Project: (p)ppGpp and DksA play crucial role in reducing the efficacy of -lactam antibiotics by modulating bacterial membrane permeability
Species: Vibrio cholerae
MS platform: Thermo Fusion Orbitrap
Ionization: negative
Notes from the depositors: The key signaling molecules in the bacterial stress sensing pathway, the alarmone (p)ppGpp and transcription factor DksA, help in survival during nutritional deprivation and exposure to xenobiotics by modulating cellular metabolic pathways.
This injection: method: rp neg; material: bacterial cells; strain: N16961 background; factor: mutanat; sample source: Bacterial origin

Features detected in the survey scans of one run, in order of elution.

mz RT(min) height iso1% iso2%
328.8807 11.99 2.0e4 - -
190.8908 11.99 1.8e4 - -
430.8603 11.99 1.6e4 - -
110.9428 11.99 1.6e4 - -
498.8479 11.99 1.4e4 - -
199.8511 11.99 1.4e4 - -
146.9008 11.99 1.4e4 - -
338.8940 11.99 1.2e4 - -
278.9079 11.99 1.1e4 - -
183.9144 11.99 1.1e4 - -
302.8994 11.99 1.0e4 - -
227.9668 11.99 9.2e3 - -
332.8765 11.99 8.9e3 - -
388.8749 11.99 8.5e3 - -
847.4747 11.99 8.4e3 - -
373.9142 11.99 8.4e3 - -
163.8973 11.99 8.3e3 - -
205.8397 11.99 8.2e3 - -
706.8217 11.99 8.1e3 - -
379.9221 11.99 7.8e3 - -
256.8814 11.99 7.3e3 - -
390.8744 11.99 7.2e3 - -
587.8375 11.99 7.1e3 - -
320.8489 11.99 6.1e3 - -
500.8445 11.99 5.5e3 - -
148.8996 11.99 4.9e3 - -
222.8860 11.99 4.8e3 - -
181.9174 12.02 2.6e4 - -
199.8490 12.02 2.4e4 - -
158.9284 12.02 2.2e4 - -
188.8938 12.02 2.2e4 - -
202.9184 12.02 1.9e4 - -
243.9563 12.02 1.9e4 - -
182.8609 12.02 1.8e4 - -
140.8678 12.02 1.8e4 - -
317.8925 12.02 1.6e4 - -
201.8482 12.02 1.3e4 - -
216.9372 12.02 1.3e4 - -
524.8502 12.02 1.2e4 - -
318.8519 12.02 1.1e4 - -
112.9397 12.02 9.4e3 - -
258.8784 12.02 9.2e3 - -
554.8695 12.02 8.0e3 - -
218.9344 12.02 7.0e3 - -
387.8770 12.02 6.5e3 - -
515.8377 12.02 6.4e3 - -
432.8573 12.02 6.3e3 - -
447.8504 12.02 5.8e3 - -
441.9018 12.02 5.4e3 - -
290.8736 12.02 5.1e3 - -
614.2734 12.05 3.0e4 67 -
156.9296 12.05 2.5e4 - -
266.9103 12.05 1.9e4 - -
234.9119 12.05 1.7e4 - -
385.8800 12.05 1.6e4 - -
411.8824 12.05 1.6e4 - -
334.8978 12.05 1.5e4 - -
249.9050 12.05 1.4e4 - -
456.8627 12.05 1.4e4 - -
270.9059 12.05 8.6e3 - -
189.9315 12.05 7.4e3 - -
634.8230 12.05 7.2e3 - -
319.8896 12.05 6.5e3 - -
114.9385 12.05 6.1e3 - -
205.8840 12.05 6.1e3 - -
157.9307 12.05 5.4e3 - -
368.8899 12.08 3.4e4 - -
545.2291 12.08 2.5e4 - -
463.8962 12.08 2.5e4 - -
175.9686 12.08 2.3e4 - -
525.8667 12.08 2.0e4 - -
571.2445 12.08 1.8e4 - -
592.8379 12.08 1.4e4 - -
566.8351 12.08 1.3e4 - -
627.2812 12.08 1.2e4 74 -
613.2658 12.08 1.2e4 - -
336.8947 12.08 9.8e3 - -
194.9243 12.08 9.8e3 - -
228.9636 12.08 9.2e3 - -
520.8388 12.08 8.5e3 - -
541.8405 12.08 7.8e3 - -
474.8693 12.08 7.0e3 - -
292.9869 12.08 6.6e3 - -
192.9496 12.08 6.6e3 - -
464.8556 12.08 6.2e3 - -
228.9029 12.08 6.2e3 - -
422.9448 12.08 5.5e3 - -
364.9386 12.08 5.4e3 - -
298.8875 12.08 4.5e3 - -
200.9196 12.11 2.5e4 - -
530.8673 12.11 1.7e4 - -
155.0097 12.11 1.4e4 - -
185.9112 12.11 1.4e4 - -
276.9240 12.11 1.3e4 - -
593.8543 12.11 1.2e4 - -
344.9115 12.11 1.1e4 - -
479.8699 12.11 1.1e4 - -
404.8820 12.11 1.1e4 - -
412.8990 12.11 1.0e4 - -
324.8689 12.11 9.8e3 - -
